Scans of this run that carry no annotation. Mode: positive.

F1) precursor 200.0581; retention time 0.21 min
TOP [>70%]: [98.970]
HIGH [30-70%]: [116.979 134.988]
MID [10-30%]: [158.002 195.041 195.005 139.993 177.032 71.949 152.998 56.963 176.011]
LOW [<10%]: [176.995 54.985 159.022]

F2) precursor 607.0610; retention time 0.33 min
TOP [>70%]: [338.028 340.026]
HIGH [30-70%]: [342.024 179.029]
MID [10-30%]: [177.032 336.032 285.028 446.025 181.026 287.026 448.022 444.032]
LOW [<10%]: [344.020 393.023 391.028 499.027 283.031 341.926 450.022 501.021 395.025 394.925]

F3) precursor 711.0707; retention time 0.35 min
TOP [>70%]: [338.051]
HIGH [30-70%]: [336.054 444.057 340.047 446.054]
MID [10-30%]: [497.060 499.057 391.053 285.047 711.069 442.059 177.043 283.049 393.050]
LOW [<10%]: [179.040 389.056 658.066 605.062 495.063 287.044 552.060 551.062]

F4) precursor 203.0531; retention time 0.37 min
TOP [>70%]: [120.959]
LOW [<10%]: [104.986]

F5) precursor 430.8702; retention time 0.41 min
TOP [>70%]: [136.939 234.916 332.893]
MID [10-30%]: [302.945]
LOW [<10%]: [430.870 220.942 318.916 400.921 218.942 138.939 300.946 236.915]

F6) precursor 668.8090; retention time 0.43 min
TOP [>70%]: [234.917 316.920 610.846 512.871]
HIGH [30-70%]: [414.898 332.894 136.941 292.876 218.943 472.856 570.832 668.811]
MID [10-30%]: [610.916 390.854 488.830 430.868 294.874 586.807]
LOW [<10%]: [308.846 324.902 176.876 160.902]

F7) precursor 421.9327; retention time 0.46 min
TOP [>70%]: [421.931]
HIGH [30-70%]: [347.183]
MID [10-30%]: [316.921 218.942 347.023 234.914]
LOW [<10%]: [347.099 347.212 415.200 383.969 317.056 136.940 234.947 415.090 332.885 347.136 415.167 317.087 414.891 136.952]

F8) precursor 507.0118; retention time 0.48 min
TOP [>70%]: [507.013]
HIGH [30-70%]: [425.136]
MID [10-30%]: [187.099 469.160 397.045]
LOW [<10%]: [395.045 444.914 497.186 425.167 285.075 189.098 151.120 446.915 317.054 497.063 497.154 497.273 176.874 160.898 409.155 496.913 300.944]

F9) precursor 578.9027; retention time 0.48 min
TOP [>70%]: [507.013]
HIGH [30-70%]: [425.137]
MID [10-30%]: [507.303]
LOW [<10%]: [444.922 395.044 397.043 187.099 469.152 507.274 406.957 176.874 218.943 507.126 480.931 136.942 507.207 234.919]

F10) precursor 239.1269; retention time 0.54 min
TOP [>70%]: [163.074]
HIGH [30-70%]: [105.033]
MID [10-30%]: [59.051]
LOW [<10%]: [239.125 53.042 117.090]

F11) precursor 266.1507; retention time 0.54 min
TOP [>70%]: [163.074 266.150]
MID [10-30%]: [239.132 249.080 157.018 239.188 133.071]
LOW [<10%]: [231.159 221.152 239.216 239.085 224.126 115.073 138.068 239.143 231.152 95.086 194.196 191.103]

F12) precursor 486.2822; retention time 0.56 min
TOP [>70%]: [473.264]
MID [10-30%]: [460.270 415.212]

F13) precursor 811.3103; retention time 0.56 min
TOP [>70%]: [502.315]
MID [10-30%]: [502.280 425.135]
LOW [<10%]: [453.167 415.211]

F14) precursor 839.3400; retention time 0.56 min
TOP [>70%]: [453.167]
MID [10-30%]: [425.135 839.339]

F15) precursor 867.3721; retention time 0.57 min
TOP [>70%]: [453.166]
MID [10-30%]: [454.555 867.368 454.722 454.881]
LOW [<10%]: [454.058 454.411 454.380 455.057 454.244 454.079 451.723]

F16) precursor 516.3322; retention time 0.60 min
TOP [>70%]: [454.171]
HIGH [30-70%]: [516.329 102.128]

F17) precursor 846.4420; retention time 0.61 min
TOP [>70%]: [415.210]
HIGH [30-70%]: [432.237]
MID [10-30%]: [846.439 119.085 281.138]
LOW [<10%]: [135.080]

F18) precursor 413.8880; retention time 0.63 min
TOP [>70%]: [397.199]
MID [10-30%]: [119.087]
LOW [<10%]: [263.089 397.315 379.299 135.083 362.279]

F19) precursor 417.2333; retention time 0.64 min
TOP [>70%]: [119.085]
HIGH [30-70%]: [120.088 415.210]
MID [10-30%]: [121.092]
LOW [<10%]: [135.080 117.069 136.083 133.065]

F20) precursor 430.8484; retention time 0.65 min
TOP [>70%]: [417.217]
HIGH [30-70%]: [133.064]
MID [10-30%]: [415.213 119.085 297.133 135.079]
LOW [<10%]: [414.196 417.259 120.088 279.121 399.202]

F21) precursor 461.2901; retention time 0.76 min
TOP [>70%]: [416.215]
HIGH [30-70%]: [119.085]
MID [10-30%]: [120.089 135.080 415.212]
LOW [<10%]: [136.084 282.141 331.131 281.138 387.192]

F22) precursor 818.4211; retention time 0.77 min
TOP [>70%]: [387.193]
HIGH [30-70%]: [415.211]
MID [10-30%]: [818.420 404.219 432.238 331.130]
LOW [<10%]: [119.085 462.274 417.218 281.137 801.394]

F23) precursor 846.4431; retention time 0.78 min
TOP [>70%]: [415.211]
MID [10-30%]: [432.239 846.442]
LOW [<10%]: [119.086 281.139]

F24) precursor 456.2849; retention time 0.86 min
TOP [>70%]: [453.167]
MID [10-30%]: [456.287]
LOW [<10%]: [88.113]

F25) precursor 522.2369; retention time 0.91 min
TOP [>70%]: [449.149]
HIGH [30-70%]: [393.086]
MID [10-30%]: [437.193 522.238]
LOW [<10%]: [337.023 260.992]

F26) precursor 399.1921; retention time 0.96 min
TOP [>70%]: [343.129]
HIGH [30-70%]: [399.193]
MID [10-30%]: [119.085 287.067 397.314 227.044]
LOW [<10%]: [263.127 397.240 397.203 175.015 235.153 283.112 295.157 57.075 299.148 83.053 279.120 129.068 338.966 135.080 251.124]

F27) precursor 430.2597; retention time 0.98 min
TOP [>70%]: [133.064 251.127]
HIGH [30-70%]: [407.181 430.257]
LOW [<10%]: [385.200 407.131 413.195 279.124]

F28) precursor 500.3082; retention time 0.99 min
TOP [>70%]: [460.268 415.210]
MID [10-30%]: [500.312]
LOW [<10%]: [425.236 281.137 135.080 102.127 309.168 119.084 249.113 295.120 483.357]

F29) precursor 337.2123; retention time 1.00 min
TOP [>70%]: [337.214]
HIGH [30-70%]: [299.259]
MID [10-30%]: [295.161]
LOW [<10%]: [133.063 299.136 263.241 245.229 319.269 277.177 253.255 186.998 279.088 277.161 275.150 135.120 299.232 281.242 277.141 207.173 179.177 159.114 59.061]

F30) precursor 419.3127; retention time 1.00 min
TOP [>70%]: [337.215 419.311]
HIGH [30-70%]: [295.160 337.239 299.256]
MID [10-30%]: [359.192 355.211 149.025 133.063 275.152]
LOW [<10%]: [346.136 323.273 299.219 279.086 137.091 119.085 171.091 227.091 169.100 127.145]

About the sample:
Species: Mus musculus
Study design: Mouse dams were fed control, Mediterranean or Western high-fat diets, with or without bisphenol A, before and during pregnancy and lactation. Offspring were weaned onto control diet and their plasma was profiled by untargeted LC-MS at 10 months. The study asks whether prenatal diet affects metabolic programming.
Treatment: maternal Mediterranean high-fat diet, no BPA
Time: 10 months
Material: plasma
Title: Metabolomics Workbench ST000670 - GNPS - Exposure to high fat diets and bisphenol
